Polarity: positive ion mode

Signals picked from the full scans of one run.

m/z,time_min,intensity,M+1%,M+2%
604.539,15.66,6.7e1,-,-
646.582,15.66,5.0e1,-,-
546.469,15.66,3.5e1,-,-
597.567,15.66,3.0e1,-,-
692.646,15.66,2.6e1,-,-
663.616,15.66,2.4e1,-,-
103.963,15.66,1.9e1,-,-
618.549,15.67,6.3e1,-,-
571.372,15.67,5.9e1,-,-
338.326,15.67,5.3e1,-,-
526.496,15.67,4.2e1,-,-
579.520,15.67,3.5e1,-,-
575.496,15.67,3.1e1,-,-
453.768,15.67,1.6e1,-,-
696.602,15.67,1.6e1,-,-
568.544,15.68,5.7e1,-,-
512.485,15.68,4.6e1,-,-
496.453,15.68,3.8e1,-,-
938.514,15.68,3.5e1,-,-
625.612,15.68,2.6e1,-,-
427.276,15.68,2.1e1,-,-
576.518,15.69,6.4e1,-,-
648.601,15.69,6.0e1,-,-
688.611,15.69,4.2e1,-,-
520.453,15.69,3.6e1,-,-
539.492,15.69,3.3e1,-,-
649.592,15.69,3.1e1,-,-
569.540,15.69,2.7e1,-,-
673.597,15.69,1.8e1,-,-
765.413,15.69,1.5e1,-,-
478.422,15.69,1.4e1,-,-
622.587,15.69,5.8e1,-,-
508.459,15.69,4.5e1,-,-
539.501,15.69,3.8e1,-,-
615.516,15.69,2.1e1,-,-
569.367,15.69,1.4e1,-,-
590.523,15.70,7.3e1,-,-
604.534,15.70,6.8e1,-,-
616.541,15.70,4.9e1,-,-
182.962,15.70,4.5e1,-,-
